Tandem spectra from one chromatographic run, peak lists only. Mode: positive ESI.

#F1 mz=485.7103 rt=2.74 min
171.112, 100; 217.119, 88; 229.116, 66; 201.084, 62; 187.107, 61; 207.111, 60; 299.173, 53; 214.117, 52; 244.129, 49; 370.242, 49; 143.117, 47; 227.104, 47; 147.074, 46; 228.132, 44; 156.072, 41; 215.134, 41; 285.156, 38; 257.159, 37

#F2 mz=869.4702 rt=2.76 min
869.469, 100; 358.216, 14; 626.311, 13; 568.341, 12; 244.170, 11; 341.183, 11; 245.182, 10; 325.173, 10; 216.103, 8; 183.140, 7; 297.193, 7; 204.089, 7; 388.191, 6; 329.192, 6; 399.169, 6; 569.354, 6; 396.243, 6; 258.103, 5

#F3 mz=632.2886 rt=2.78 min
229.117, 100; 288.081, 52; 403.111, 50; 232.130, 46; 401.169, 42; 201.121, 39; 215.104, 36; 173.056, 35; 632.287, 34; 183.111, 34; 516.196, 28; 187.107, 26; 286.139, 25; 230.077, 24; 198.076, 23; 402.127, 22; 387.149, 22; 386.164, 20

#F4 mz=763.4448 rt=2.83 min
213.086, 100; 763.443, 94; 129.099, 57; 326.174, 52; 185.091, 51; 465.274, 48; 249.108, 39; 454.223, 36; 186.122, 25; 377.201, 25; 230.151, 24; 608.380, 23; 310.205, 21; 156.077, 21; 760.852, 20; 86.096, 20; 495.295, 17; 760.343, 17

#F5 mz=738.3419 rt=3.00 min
738.349, 100; 425.182, 61; 376.185, 32; 244.089, 30; 187.105, 29; 156.077, 27; 201.129, 25; 426.181, 24; 273.116, 23; 215.141, 21; 477.213, 20; 259.093, 20; 330.160, 20; 216.100, 20; 325.137, 18; 244.133, 17; 720.313, 17; 147.079, 17

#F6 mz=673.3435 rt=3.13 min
217.117, 100; 457.228, 19; 328.186, 17; 243.135, 14; 244.094, 13; 215.137, 12; 258.106, 12; 229.114, 11; 215.100, 10; 429.235, 10; 199.111, 9; 328.157, 9; 227.104, 9; 201.125, 8; 673.351, 8; 229.150, 8; 244.122, 8; 171.114, 8

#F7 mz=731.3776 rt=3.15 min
215.138, 100; 230.111, 62; 274.102, 47; 398.203, 39; 516.232, 29; 387.185, 18; 403.143, 18; 243.134, 17; 488.234, 14; 326.167, 14; 169.098, 13; 344.181, 12; 499.250, 12; 187.070, 12; 334.189, 12; 155.082, 10; 360.193, 10; 216.142, 9

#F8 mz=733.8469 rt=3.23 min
387.151, 100; 316.113, 85; 731.379, 50; 486.224, 40; 317.116, 25; 678.365, 23; 388.152, 22; 215.136, 20; 288.118, 18; 472.237, 17; 730.407, 16; 349.203, 15; 415.177, 13; 227.070, 12; 229.155, 12; 499.249, 12; 445.214, 11; 248.149, 10

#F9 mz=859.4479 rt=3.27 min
859.448, 100; 600.300, 68; 713.384, 50; 501.233, 27; 583.275, 23; 388.148, 22; 601.314, 21; 572.296, 20; 696.365, 20; 487.209, 18; 714.387, 17; 555.282, 16; 147.075, 16; 373.239, 14; 615.294, 13; 483.220, 13; 301.115, 13; 260.159, 13

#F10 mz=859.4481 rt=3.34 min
859.446, 100; 600.298, 61; 713.378, 43; 614.312, 35; 501.228, 27; 601.299, 23; 388.146, 23; 487.213, 20; 469.210, 18; 583.268, 17; 260.160, 17; 582.288, 17; 488.218, 17; 502.229, 16; 857.466, 16; 555.276, 16; 857.404, 15; 502.266, 15

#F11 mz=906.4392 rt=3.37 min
906.443, 100; 674.302, 35; 787.387, 34; 656.290, 32; 416.176, 25; 527.244, 19; 769.373, 18; 635.284, 17; 545.253, 16; 788.382, 14; 657.285, 13; 516.233, 12; 706.323, 11; 403.148, 11; 675.295, 10; 638.277, 9; 770.385, 9; 888.432, 9

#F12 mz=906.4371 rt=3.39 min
906.435, 100; 674.297, 58; 656.286, 38; 787.379, 35; 545.253, 24; 516.227, 20; 788.388, 18; 527.245, 18; 635.280, 17; 401.204, 15; 769.378, 15; 675.297, 14; 403.143, 14; 638.276, 14; 201.122, 14; 587.263, 13; 387.186, 13; 416.178, 12

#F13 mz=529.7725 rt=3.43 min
242.147, 100; 187.106, 82; 86.095, 59; 215.137, 52; 129.102, 51; 329.176, 47; 171.112, 45; 169.096, 45; 216.098, 39; 342.129, 37; 131.117, 37; 225.123, 36; 227.102, 35; 284.197, 32; 147.113, 30; 229.154, 30; 244.128, 29; 169.130, 29

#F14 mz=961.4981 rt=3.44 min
961.498, 100; 713.381, 71; 600.298, 69; 841.441, 30; 714.385, 22; 696.346, 20; 583.274, 19; 501.236, 18; 601.301, 17; 572.298, 16; 614.314, 16; 487.211, 15; 842.440, 14; 532.241, 12; 248.123, 12; 615.318, 11; 555.275, 11; 715.387, 11

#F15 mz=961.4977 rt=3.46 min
961.499, 100; 713.380, 69; 959.458, 46; 841.440, 42; 532.240, 41; 714.387, 38; 957.501, 38; 959.518, 37; 600.283, 34; 757.404, 33; 357.212, 29; 696.355, 29; 351.196, 28; 248.124, 26; 501.222, 26; 601.314, 26; 129.105, 26; 614.324, 25

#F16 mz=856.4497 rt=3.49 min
856.455, 100; 628.301, 97; 229.155, 56; 610.292, 54; 611.286, 41; 629.310, 37; 443.217, 28; 600.318, 22; 357.216, 20; 228.136, 20; 593.280, 19; 517.286, 19; 555.271, 19; 415.237, 18; 340.183, 17; 500.239, 16; 854.419, 16; 201.126, 15

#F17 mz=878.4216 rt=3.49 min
431.212, 100; 878.425, 98; 448.223, 28; 432.220, 25; 413.200, 17; 545.261, 15; 136.073, 13; 420.229, 13; 314.130, 13; 403.193, 12; 660.292, 11; 187.108, 10; 278.111, 9; 433.226, 8; 643.276, 8; 860.422, 7; 86.099, 7; 213.086, 7

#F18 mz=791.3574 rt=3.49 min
245.112, 100; 589.303, 66; 788.423, 41; 789.440, 30; 789.384, 29; 571.292, 23; 787.425, 21; 578.279, 19; 244.132, 18; 346.162, 18; 590.303, 16; 203.098, 14; 476.223, 14; 387.195, 12; 204.086, 12; 316.178, 11; 551.350, 11; 300.155, 11

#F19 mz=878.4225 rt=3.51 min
878.422, 100; 431.211, 64; 448.212, 28; 413.204, 25; 432.219, 16; 449.220, 16; 334.171, 16; 136.074, 14; 278.110, 13; 545.262, 13; 187.106, 11; 303.105, 11; 212.101, 10; 229.115, 10; 219.134, 10; 403.196, 10; 200.141, 10; 204.092, 9

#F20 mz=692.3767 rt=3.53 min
413.165, 100; 342.127, 92; 692.370, 91; 360.139, 60; 240.131, 37; 431.179, 37; 343.127, 25; 241.081, 25; 414.168, 20; 690.373, 20; 169.099, 17; 479.265, 17; 689.425, 15; 259.092, 13; 316.184, 13; 185.162, 12; 286.140, 12; 689.338, 11

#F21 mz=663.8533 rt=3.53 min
242.149, 100; 373.219, 73; 272.174, 55; 661.342, 31; 486.302, 28; 662.335, 28; 449.238, 27; 225.122, 24; 229.115, 23; 447.228, 23; 131.117, 22; 371.192, 21; 243.134, 20; 585.369, 18; 383.228, 17; 147.074, 16; 214.152, 15; 374.213, 15

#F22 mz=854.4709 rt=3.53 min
668.369, 100; 555.289, 50; 651.344, 38; 669.374, 34; 538.264, 29; 854.470, 28; 425.180, 20; 556.295, 15; 356.190, 14; 652.350, 13; 628.305, 12; 640.378, 12; 510.260, 11; 228.134, 11; 623.347, 10; 341.214, 10; 442.200, 10; 427.231, 10

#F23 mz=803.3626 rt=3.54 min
558.253, 100; 801.428, 63; 800.440, 53; 712.387, 47; 559.266, 39; 542.287, 36; 613.327, 30; 800.361, 28; 799.362, 28; 713.400, 27; 229.151, 23; 244.131, 21; 575.204, 20; 344.146, 20; 384.152, 18; 430.195, 17; 187.116, 17; 615.319, 17

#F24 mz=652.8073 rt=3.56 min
129.102, 100; 244.128, 52; 652.803, 42; 226.119, 42; 276.156, 26; 325.151, 23; 361.174, 18; 147.113, 16; 650.337, 16; 373.173, 16; 143.120, 15; 355.160, 13; 246.140, 12; 199.178, 12; 243.131, 12; 171.115, 12; 258.141, 12; 130.085, 12

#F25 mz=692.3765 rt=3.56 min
413.168, 100; 342.128, 79; 692.374, 55; 260.121, 37; 326.205, 35; 360.138, 33; 690.351, 32; 689.354, 32; 431.177, 31; 240.134, 30; 242.114, 29; 203.101, 25; 231.097, 23; 373.208, 22; 215.136, 21; 229.154, 21; 187.109, 17; 316.181, 16

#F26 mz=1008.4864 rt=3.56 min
730.363, 100; 1008.478, 71; 601.315, 42; 731.366, 30; 279.132, 28; 408.169, 26; 502.249, 23; 712.347, 20; 484.248, 17; 602.334, 17; 204.085, 14; 631.306, 14; 403.180, 13; 732.358, 11; 1005.462, 11; 404.185, 10; 507.248, 10; 613.292, 10

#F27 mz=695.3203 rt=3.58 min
345.211, 100; 373.208, 91; 260.125, 84; 472.276, 65; 203.103, 64; 695.328, 63; 272.161, 43; 175.107, 36; 242.112, 36; 672.293, 27; 215.138, 22; 444.276, 19; 346.217, 18; 413.167, 17; 454.266, 17; 603.309, 15; 692.349, 15; 257.124, 15

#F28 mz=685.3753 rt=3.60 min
555.286, 100; 538.261, 87; 472.241, 85; 200.103, 83; 685.378, 75; 328.159, 60; 668.371, 59; 388.186, 51; 442.204, 48; 217.129, 42; 425.178, 41; 683.413, 35; 314.147, 32; 356.191, 31; 510.265, 31; 427.226, 30; 669.383, 29; 556.279, 28

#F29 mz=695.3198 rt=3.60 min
260.120, 100; 373.206, 92; 345.212, 74; 242.109, 54; 472.275, 54; 203.103, 45; 330.160, 41; 175.108, 37; 672.289, 27; 429.232, 27; 215.139, 26; 444.279, 25; 454.270, 24; 217.081, 22; 693.361, 22; 473.276, 22; 272.160, 21; 261.124, 21

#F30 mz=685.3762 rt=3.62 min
417.231, 100; 472.239, 63; 388.178, 46; 555.277, 46; 538.261, 44; 230.113, 44; 200.102, 42; 328.160, 38; 418.229, 32; 442.204, 29; 215.139, 29; 244.124, 27; 682.389, 24; 300.157, 24; 356.218, 24; 556.283, 23; 668.368, 23; 425.170, 22

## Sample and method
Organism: Mus musculus
Acquired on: maXis
Material: duodenum
Background: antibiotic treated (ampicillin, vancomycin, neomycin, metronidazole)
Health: healthy
Extract: methanol-water (7:3)
Treatment: gavage of Glycocholic acid
Method: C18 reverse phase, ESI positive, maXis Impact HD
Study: Antibiotic Mice All Tissue
